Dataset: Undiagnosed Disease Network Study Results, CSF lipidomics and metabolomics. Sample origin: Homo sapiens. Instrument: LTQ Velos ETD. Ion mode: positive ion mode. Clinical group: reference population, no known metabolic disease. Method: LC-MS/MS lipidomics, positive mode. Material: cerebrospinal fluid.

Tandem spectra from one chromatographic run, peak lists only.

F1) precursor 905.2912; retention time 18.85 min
817.1158	100
887.5938	56
782.2230	41
846.7548	40
683.1556	35
896.4115	31
831.7971	27
820.0538	24
847.6996	22
830.6034	21
809.1865	20
877.5242	20
780.6658	18
461.0113	15

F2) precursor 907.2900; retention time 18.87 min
624.3185	100
846.5847	85
847.4932	82
504.4180	66
852.1999	47
502.4102	29
775.5585	27
578.1200	27
849.6439	26
743.0486	21
830.5568	18
860.0965	16
744.3269	14
479.5710	14

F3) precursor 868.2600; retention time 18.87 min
237.0786	100
357.0661	95
283.0484	51
355.0716	50
343.0120	48
238.0795	37
239.0764	32
356.0707	31
281.0519	26
409.0139	26
309.2829	26
223.1621	25
580.2830	25
849.4167	24

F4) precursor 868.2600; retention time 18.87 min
819.1945	100
357.0549	38
833.2524	29
818.5422	20
355.0818	19
356.1086	18
358.0482	16
505.0575	12
447.1652	12
432.0538	9
431.1275	9
359.0875	9
506.1209	8
817.6497	8

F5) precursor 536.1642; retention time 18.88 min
281.0508	100
299.0614	42
149.0446	37
415.0364	36
147.0654	22
341.0174	15
326.9657	15
221.0840	12
344.9760	11
223.0634	9
359.0274	7
225.0420	3
355.0706	3
239.0950	3

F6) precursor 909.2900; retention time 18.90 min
781.8193	100
627.2963	34
504.4086	32
686.9312	32
605.2171	28
867.1086	27
891.4456	26
848.7407	25
874.3994	25
780.6787	24
579.3893	21
358.1284	17
681.2557	16
819.9917	15

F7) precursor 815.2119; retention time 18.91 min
755.7372	100
796.6238	43
756.6319	41
771.5198	34
355.1798	34
797.7236	32
673.6039	27
780.7832	21
558.2867	18
631.7377	18
630.7386	17
632.5969	16
429.1825	15
754.7938	14

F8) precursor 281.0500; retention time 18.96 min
207.0981	100
206.1196	55
263.2861	42
255.1262	16
149.1762	14
151.1455	13
183.0701	12
150.1716	9
211.1245	7
262.3017	7
168.1004	7
155.2032	7
221.1805	6
265.2282	6

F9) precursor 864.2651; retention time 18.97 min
355.0700	100
237.0790	56
341.0178	45
281.0515	33
266.9982	26
285.0089	23
359.0292	18
223.0632	11
429.0880	11
299.0617	11
149.0440	9
225.0426	9
207.0318	7
221.0854	7

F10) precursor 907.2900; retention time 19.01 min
847.7038	100
819.2984	96
851.5485	72
822.6906	55
780.6450	52
838.7245	39
745.1987	37
789.6172	35
849.7874	35
892.9603	33
599.6927	32
781.4758	31
727.8224	31
504.3671	30

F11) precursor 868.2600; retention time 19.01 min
357.0661	100
281.0495	77
238.0788	68
239.0756	68
288.9527	67
237.0792	61
356.0764	59
214.2184	56
644.9161	56
475.8442	52
514.4498	51
506.5061	50
596.7958	50
505.3065	50

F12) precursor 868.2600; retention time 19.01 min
819.0929	100
357.0834	46
833.3211	25
358.1554	17
356.0917	12
431.0997	12
355.1317	12
506.1518	11
505.1218	9
373.1161	9
817.9137	8
359.1627	8
782.6141	7
430.1089	6

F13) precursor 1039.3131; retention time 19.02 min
1003.9105	100
781.7169	85
955.6143	65
818.2536	62
980.4774	62
920.6406	48
593.0612	46
727.6851	42
957.5590	37
939.5805	36
865.7445	36
922.5197	35
924.4349	35
1004.7458	35

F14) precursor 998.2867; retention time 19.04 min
355.0697	100
341.0172	59
281.0509	45
285.0093	29
266.9986	28
359.0285	26
299.0613	18
149.0446	14
429.0882	12
223.0632	12
225.0426	10
147.0654	8
221.0840	8
207.0322	6

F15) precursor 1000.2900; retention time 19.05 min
355.0695	100
341.0170	56
281.0506	54
356.0697	51
357.0674	47
266.9986	38
285.0087	34
343.0152	30
359.0285	28
342.0179	23
149.0447	20
282.0513	18
299.0602	18
223.0639	16

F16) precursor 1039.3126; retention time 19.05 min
780.6301	100
1022.1573	57
978.5845	47
503.2316	40
921.6176	37
953.5909	34
701.5607	28
865.4959	27
687.4315	27
969.8535	26
950.8910	24
755.3435	24
782.9626	22
595.1566	19

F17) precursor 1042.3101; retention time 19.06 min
820.2416	100
836.5251	57
608.5242	53
982.4351	53
856.5667	51
449.9966	45
765.6561	38
984.6722	37
807.6738	36
1027.1102	35
978.2716	28
1026.1926	19
814.5856	17
983.2291	17

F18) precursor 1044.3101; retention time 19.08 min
993.0467	100
1009.2081	28
904.7492	14
928.5374	13
1026.8320	9
970.8227	9
430.1050	6
868.6865	6
757.2567	6
459.5121	5
856.8381	5
785.8127	4
986.6667	4
941.3848	4

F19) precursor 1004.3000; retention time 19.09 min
969.2598	100
968.5081	42
433.0488	24
507.2142	23
431.0997	23
505.1465	22
506.2023	21

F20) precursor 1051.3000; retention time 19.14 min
1000.1553	100
992.6415	64
993.6693	49
831.6963	43
966.5510	41
911.0184	39
780.5172	37
715.7680	32
991.5417	31
796.5789	30
965.6325	30
931.7664	29
1033.0145	29
827.5547	29

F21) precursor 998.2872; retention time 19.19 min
355.0696	100
341.0173	57
281.0508	44
266.9985	27
285.0092	27
359.0280	24
299.0613	16
149.0446	12
429.0873	11
221.0839	8
415.0357	8
223.0634	8
147.0650	8
225.0427	7

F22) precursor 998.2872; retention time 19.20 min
963.1506	100
503.0564	64
429.0807	64
355.0688	41
371.0748	24
281.0480	20
445.1125	20
341.0065	15
725.0789	7
519.1857	6
741.1907	5
961.9504	5
266.9716	5
947.0849	4

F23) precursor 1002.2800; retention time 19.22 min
357.0675	100
355.0710	89
356.0704	71
341.0168	65
285.0089	52
281.0509	48
343.0151	44
358.0650	36
283.0499	36
287.0077	32
266.9983	29
361.0244	27
342.0203	27
149.0444	22

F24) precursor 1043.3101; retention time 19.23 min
985.3981	100
1027.2838	45
983.3975	42
1025.9816	35
1007.4901	30
938.9439	30
942.6081	25
966.2162	23
740.5557	19
925.4328	17
984.0183	16
831.3234	15
556.4119	13
938.1910	13

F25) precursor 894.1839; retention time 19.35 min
668.9550	100
594.9357	69
149.0447	62
534.9691	41
221.0841	39
147.0654	36
460.9511	32
281.0506	20
400.9842	19
225.0428	9
341.0173	9
299.0616	9
608.9886	9
239.0951	7

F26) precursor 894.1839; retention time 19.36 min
859.1235	100
877.1186	43
845.0766	37
861.0654	15
757.0426	10
875.9844	3
771.0804	3
683.0279	2
859.8909	2
877.8416	2
857.7189	1
808.6116	1
787.1349	1
623.0831	1

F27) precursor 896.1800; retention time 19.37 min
670.9542	100
149.0447	64
596.9339	51
147.0654	37
221.0837	35
536.9687	23
669.9542	21
668.9612	19
460.9497	18
281.0512	16
534.9709	15
400.9843	14
462.9490	12
535.9705	12

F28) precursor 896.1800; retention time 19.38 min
861.0693	100
879.0638	51
847.0894	29
863.1428	12
759.1061	7
862.3774	4
846.1808	3
859.1153	1
879.9776	1
773.0762	1
847.7573	1
685.1605	1

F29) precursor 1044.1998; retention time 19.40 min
993.1428	100
1009.1987	28
905.1612	10
1008.4821	7
1027.0604	2
979.1832	2
984.5959	1
1010.8505	1
806.7145	1

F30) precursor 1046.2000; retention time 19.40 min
995.0687	100
1011.0249	53
994.4642	23
907.1310	13
995.9828	4
1011.9352	3
1028.8633	2
1012.8410	2
1037.6338	2
981.1743	2
906.2087	2
1009.4933	2
833.1755	1
964.7304	1

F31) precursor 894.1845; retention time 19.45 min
668.9558	100
594.9353	74
149.0447	64
534.9699	47
147.0655	44
221.0841	43
460.9506	29
281.0502	19
400.9825	15
608.9835	12
683.0076	10
341.0159	10
781.3681	8
475.0026	8

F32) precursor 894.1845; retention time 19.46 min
859.1440	100
877.0612	99
845.0810	37
787.0250	25
860.9946	17
771.0442	14
757.0637	9
875.7263	6
808.5698	5
857.9088	4
683.0682	3
878.2392	2
837.4975	2
787.8876	2

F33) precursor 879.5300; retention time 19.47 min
579.3810	100
613.2686	41
669.3311	41
557.2062	10
369.1824	10
879.5305	8
391.2241	6
823.4679	5
313.1198	4
523.3183	2
181.0260	1

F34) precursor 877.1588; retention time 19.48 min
771.2083	100
787.0773	74
859.2310	62
845.1318	38
788.7603	23
840.6417	19
841.6674	19
757.0331	17
806.6266	11
860.4276	11
807.6453	10
683.1464	8
790.0698	8
535.0295	8

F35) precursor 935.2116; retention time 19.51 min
806.4927	100
900.2510	96
807.6021	89
899.6377	57
678.2690	47
529.0761	45
876.4666	44
604.1356	43
847.2648	23
874.9093	23
679.4992	22
879.4948	21
877.4087	20
875.6555	20

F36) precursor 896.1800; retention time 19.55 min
879.1441	100
789.1182	42
878.4115	29
773.0589	22
788.4716	17
861.1005	16
847.1497	12
863.0220	6
787.3596	4
877.1634	3
880.2502	2
771.2336	2
773.6675	2
772.1149	2

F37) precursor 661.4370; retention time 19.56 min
605.3752	100
549.3126	80
661.4384	49
493.2504	23
437.1873	2

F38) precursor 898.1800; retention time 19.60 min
881.2192	100
791.1497	48
880.3145	36
775.1635	24
790.2756	15
863.1981	12
789.2866	12
882.0721	10
849.2330	10
840.5894	8
774.1383	8
848.5701	5
839.7059	3
773.1112	3

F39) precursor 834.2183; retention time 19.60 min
184.0731	100
355.0697	58
281.0510	23
223.0634	16
341.0173	15
266.9990	12
285.0095	11
299.0615	11
146.9816	10
650.5196	10
359.0284	7
185.0770	6
225.0427	5
429.0880	4

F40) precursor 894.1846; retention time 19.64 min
877.0451	100
787.0161	47
771.0358	25
876.0038	18
845.0821	15
859.2410	8
861.1118	6
877.6931	6
808.5280	4
757.0479	4
837.5071	3
878.6561	3
838.5411	3
834.5862	2

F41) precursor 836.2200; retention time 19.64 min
184.0732	100
355.0696	35
357.0675	23
281.0508	18
356.0703	17
185.0769	13
223.0632	11
341.0168	9
285.0093	9
266.9984	8
299.0612	8
283.0478	7
343.0139	6
282.0513	5

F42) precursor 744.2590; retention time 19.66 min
681.1882	100
237.0622	12
429.0930	12
184.0802	10
667.1128	6
728.0767	4
695.2217	4
355.0572	3
602.5841	2
251.0881	2
311.0667	2
445.1457	2
207.1090	2
726.6056	2

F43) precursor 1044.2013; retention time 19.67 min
1010.1216	100
994.1644	72
669.3840	27
744.8116	22
1009.4799	22
906.1356	20
1028.1172	19
745.7299	18
960.3641	14
670.4304	12
922.1816	12
993.2444	10
938.2885	8
743.9014	7

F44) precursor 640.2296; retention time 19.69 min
237.0539	100
371.0670	16
311.0240	14
385.0538	6
459.0411	4
355.0521	3
207.0073	2
533.1645	2
519.1871	2
445.1614	2
369.1080	2
608.2529	1

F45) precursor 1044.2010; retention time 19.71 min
1009.1792	100
993.2407	41
937.0652	28
921.1638	24
1027.1146	21
905.2327	18
986.4401	17
1008.4470	16
924.7078	10
959.6419	9
984.0120	9
1025.9854	8
992.3373	8
926.5944	7

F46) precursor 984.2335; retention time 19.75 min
400.9845	100
355.0696	71
475.0033	65
281.0514	60
149.0448	58
341.0178	53
460.9514	39
147.0654	35
415.0370	32
221.0849	31
359.0283	26
285.0089	22
266.9989	22
299.0624	21

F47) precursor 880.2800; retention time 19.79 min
817.1696	100
355.0061	56
357.0817	50
356.0742	37
816.4631	34
579.1828	22
505.0765	16
578.1556	13
795.5046	10
447.0051	9
445.1368	9
845.2661	8
429.0735	8
503.0793	8

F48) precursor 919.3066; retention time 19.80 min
831.0583	100
833.7460	36
862.5497	35
757.1173	22
834.7601	22
861.6277	14
859.5299	14
863.5629	12
901.5661	10
860.6058	8
623.1222	6
697.2028	6
806.2252	6
858.5792	6

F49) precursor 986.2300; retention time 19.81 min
951.2034	100
950.5063	89
713.1147	21
729.0677	19
655.1249	11
935.2018	10
712.1716	10
728.0854	8
428.9588	8
848.5974	6
491.0870	6
711.0747	6
355.0628	6
565.0738	6

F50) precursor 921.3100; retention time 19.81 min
833.0260	100
832.2190	20
759.0360	18
905.0702	11
698.7544	9
903.8553	9
220.9395	7
647.6443	6
840.7642	6
831.2199	6
625.1716	5
863.7255	5
885.1290	5
835.9152	4

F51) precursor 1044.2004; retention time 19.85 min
1009.5123	100
1010.2108	68
938.0817	39
1027.9012	39
960.5596	38
987.4453	37
1026.6086	31
993.9536	22
985.3519	21
1008.4519	20
905.9847	17
1028.9689	13
986.7115	11
1013.8390	11

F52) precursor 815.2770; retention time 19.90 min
796.5742	100
146.9817	58
797.5765	52
184.0724	31
755.4907	26
756.4960	18
631.5087	16
222.8961	16
812.1890	14
344.8174	14
367.9966	14
129.1498	14
410.1108	13
374.9840	13

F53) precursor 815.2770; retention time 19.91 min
755.5565	100
756.6319	95
796.7329	38
797.7485	33
757.6790	11
699.6473	7
724.9251	7
674.7204	6
725.7935	6
730.1639	5
798.8378	5
773.1725	4
771.6821	4
478.5793	4

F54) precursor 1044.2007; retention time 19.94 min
1009.0169	100
993.0905	81
986.2618	14
905.0930	14
1026.8759	12
958.6467	10
959.4899	10
1025.7587	10
992.2557	9
1007.6961	9
984.9534	7
921.1743	5
924.6467	4
928.4697	4

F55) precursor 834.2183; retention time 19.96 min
184.0732	100
146.9817	89
650.5197	84
628.5383	28
651.5229	16
649.5168	13
774.5144	10
629.5432	6
775.5175	5
147.9852	5
627.5291	4
355.0670	4
492.2600	3
124.9989	3

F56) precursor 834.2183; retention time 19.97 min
774.5637	100
817.1110	48
775.5413	34
650.5367	18
773.6434	11
727.1063	7
785.1916	6
184.0633	6
651.5939	5
711.0275	5
697.1083	4
798.9972	3
801.2193	3
649.7476	2

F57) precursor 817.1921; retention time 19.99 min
757.5128	100
711.0632	82
758.5376	48
727.0707	42
785.1306	30
697.0475	24
799.1473	23
623.0033	17
801.2227	4
609.0151	4
221.1511	4
726.0319	3
548.9437	3
728.8691	3

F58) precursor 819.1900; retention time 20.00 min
713.1636	100
729.1936	79
787.1201	37
801.2648	31
759.5836	28
699.0848	24
712.2283	22
625.1440	17
728.3474	13
711.1442	11
698.2822	10
727.2050	7
623.1986	6
624.1992	6

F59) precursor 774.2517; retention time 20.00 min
184.0730	100
355.0700	25
146.9812	22
185.0770	18
281.0514	13
341.0184	10
650.5193	10
550.0504	8
412.7653	6
623.8936	6
315.1197	5
236.7415	5
165.0761	5
123.0706	4

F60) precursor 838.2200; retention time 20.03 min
821.1561	100
731.1775	15
789.1149	12
756.4012	9
820.0151	7
715.2190	6
802.9461	6
805.2994	6
791.6060	6
804.6636	5
701.1517	4
627.1915	3
822.0483	3
699.9621	2

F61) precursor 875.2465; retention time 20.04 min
817.6505	100
816.5706	73
757.5896	22
790.6474	19
756.6033	9
857.6830	9
815.6197	6
818.4874	5
832.6127	4
824.4427	4
801.4157	4
758.7191	3
863.6466	3
806.5811	3

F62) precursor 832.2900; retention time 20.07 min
773.5558	100
741.0638	25
503.1043	23
649.5475	17
429.0750	11
772.6976	11
281.0700	7
576.2968	5
478.3695	5
355.1086	4
445.1501	4
371.0779	3
519.0945	2
502.3936	2

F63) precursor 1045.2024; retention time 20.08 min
1011.0353	100
995.0587	57
981.1874	17
1028.8395	16
907.1210	12
893.0178	12
1009.3360	8
1013.2462	7
986.7419	5
906.3921	4
790.2654	4
832.5803	3
938.5347	3
930.5638	3

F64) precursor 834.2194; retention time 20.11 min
184.0236	100
817.1644	47
774.5310	38
743.0942	22
775.5165	14
505.1462	13
773.6392	13
727.0952	11
785.0590	8
503.1440	8
711.0986	7
799.3055	5
650.6457	5
801.2627	5

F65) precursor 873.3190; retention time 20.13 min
813.5063	100
814.5404	58
757.5923	35
793.7958	8
689.4561	7
548.6310	7
756.6478	6
264.3335	6
530.6102	6
792.6527	5
856.7859	3
690.5985	3
616.4143	3
855.9070	3

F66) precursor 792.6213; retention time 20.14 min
262.2528	100
184.0732	17
250.2529	10
280.2632	10
264.2684	6
478.3283	4
614.6214	4
630.6175	4
368.3884	3
612.6084	2
104.1066	1
237.0786	1
600.6073	1

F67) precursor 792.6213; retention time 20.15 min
612.5688	100
262.2549	46
630.5817	35
614.5877	12
651.5317	9
478.3086	6
734.5652	5
774.6060	5
600.5879	4
184.0627	3
368.4534	3
664.1876	2
756.5151	2
264.3123	2

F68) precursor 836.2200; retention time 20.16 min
184.1113	100
185.0727	14
579.3542	11
478.3814	9
580.3209	5
479.3857	3
819.0583	2
186.1084	1
776.6857	1
551.4821	1

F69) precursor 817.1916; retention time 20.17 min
146.9817	100
478.3296	69
573.4846	38
574.4881	31
697.4782	30
551.5028	28
698.4809	28
756.5491	26
757.5499	23
552.5058	20
479.3326	17
633.5211	17
560.3215	11
699.4830	10

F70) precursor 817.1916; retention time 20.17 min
757.6228	100
756.6616	74
758.6259	45
478.4001	26
759.6144	12
711.1670	9
560.3389	7
799.0830	5
479.3453	5
688.7854	5
697.3259	4
674.6899	4
727.1768	4
785.2644	3

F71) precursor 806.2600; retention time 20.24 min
237.0791	100
238.0798	29
239.0757	27
311.0977	6
163.0603	3
313.0951	3
312.0986	2
207.0683	2
223.0637	2
472.2498	1

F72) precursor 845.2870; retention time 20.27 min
760.7371	100
504.4355	88
784.7106	76
505.4556	48
588.3718	48
478.5152	37
774.6516	28
826.6215	22
787.5267	21
756.7707	20
717.2071	19
798.7871	19
789.3150	18
785.7003	17

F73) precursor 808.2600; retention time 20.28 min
237.0791	100
239.0758	71
238.0798	48
240.0766	13
241.0724	6
313.0941	6
312.0978	3
311.0965	3
163.0597	3
146.9823	2
314.0980	2
283.0482	2
207.0703	1
301.0606	1

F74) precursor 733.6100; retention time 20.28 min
184.0693	100
185.0632	20
715.6779	10
186.1233	8
714.6147	4

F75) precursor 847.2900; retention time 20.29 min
787.5594	100
829.6157	74
801.6553	62
549.2151	47
759.0624	39
762.6831	38
811.7462	33
529.5900	30
753.4614	29
816.8066	25
776.8109	23
743.9432	22
828.4875	22
782.5479	21

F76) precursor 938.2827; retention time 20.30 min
355.0698	100
237.0790	60
341.0174	52
281.0508	34
266.9987	26
359.0281	21
285.0092	21
299.0616	13
429.0887	12
223.0633	11
149.0448	9
221.0847	8
225.0429	7
147.0654	7

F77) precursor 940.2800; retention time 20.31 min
355.0700	100
237.0789	91
341.0171	64
357.0666	55
281.0502	45
356.0703	44
266.9983	35
285.0097	35
343.0152	35
359.0272	30
342.0181	27
238.0804	21
282.0504	19
149.0447	18

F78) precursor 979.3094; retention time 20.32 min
923.5521	100
782.6000	85
920.2168	78
899.5856	68
858.4993	62
918.6095	44
838.6447	37
783.5602	35
921.8488	34
843.7448	34
761.5006	33
613.4377	33
881.9507	32
961.1866	32

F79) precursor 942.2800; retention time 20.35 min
357.0670	100
237.0789	83
355.0687	68
356.0701	64
343.0155	57
238.0790	39
239.0757	34
281.0512	33
283.0487	32
341.0148	31
268.9959	27
358.0698	27
361.0273	22
266.9983	22

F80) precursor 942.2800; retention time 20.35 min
893.1203	100
431.0975	46
907.2284	27
357.0528	27
430.0890	23
432.1193	19
429.0581	18
356.0657	17
433.0840	14
891.7161	14
355.1941	13
447.2313	10
358.0675	10
372.0867	8

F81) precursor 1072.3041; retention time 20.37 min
1037.3973	100
429.1519	44
355.0358	41
1036.7031	34
502.9888	33
577.0925	19
266.9757	13
341.1019	12
445.0258	10
280.9779	9
371.2359	8
518.8876	7
889.3841	6
667.0822	5

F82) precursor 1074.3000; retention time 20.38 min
1039.3300	100
505.1848	27
355.2219	23
430.9904	14
504.0338	13
343.1835	11
1037.9501	10
498.2697	8
357.0719	8
429.1031	7
251.1024	6
1022.8930	6
503.3279	5
430.1596	5

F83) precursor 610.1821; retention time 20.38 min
355.0702	100
221.0844	42
281.0513	29
285.0097	23
266.9992	22
400.9849	20
149.0449	16
356.0705	15
299.0619	12
415.0370	10
147.0657	10
239.0951	8
326.9661	5
344.9769	4

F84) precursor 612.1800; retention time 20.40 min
357.0674	100
355.0698	65
356.0704	39
221.0841	38
281.0509	22
402.9821	20
149.0447	19
266.9984	16
283.0482	16
223.0806	15
417.0345	14
285.0095	13
268.9958	13
287.0064	11

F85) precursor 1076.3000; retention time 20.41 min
1041.2181	100
481.3912	24
355.2195	22
430.1676	20
357.1764	20
1039.6904	16
358.0092	15
447.3544	14
505.1252	13
818.6697	10
270.1812	8
300.0099	7
448.8055	6
341.9883	6

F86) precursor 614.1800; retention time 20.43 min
357.0674	100
359.0650	58
358.0678	44
223.0808	30
356.0702	26
283.0478	25
221.0842	23
355.0695	17
404.9798	17
287.0063	16
149.0446	16
268.9960	14
402.9815	13
222.0843	12

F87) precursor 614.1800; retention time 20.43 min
357.0797	100
359.0640	66
358.0580	47
356.1144	24
355.0892	19
581.0673	12
597.1024	6
283.0658	6
373.1661	4
375.0759	4
223.1062	4
221.0955	3
285.0819	3
284.0032	3

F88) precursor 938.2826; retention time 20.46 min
355.0694	100
237.0788	69
341.0172	56
281.0510	40
359.0283	29
266.9989	22
285.0091	21
299.0616	17
149.0445	13
429.0883	10
223.0636	10
225.0429	8
147.0651	7
371.1001	5

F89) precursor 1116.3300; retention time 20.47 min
782.6639	100
723.4373	26
762.8029	16
283.9974	12
995.7159	10
1057.7660	4
1098.3038	3
878.0681	3

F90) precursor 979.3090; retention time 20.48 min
782.4734	100
919.3813	92
783.6890	37
894.4859	36
921.7134	32
896.6356	26
920.4573	24
910.5377	22
943.9382	20
893.4501	19
969.0516	18
858.6379	18
861.6750	18
721.4117	17

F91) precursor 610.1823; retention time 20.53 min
355.0700	100
221.0843	34
281.0511	24
400.9847	16
266.9990	16
285.0096	16
149.0448	12
415.0368	10
299.0618	10
147.0656	8
239.0949	6
326.9655	3
418.9948	3
344.9771	2
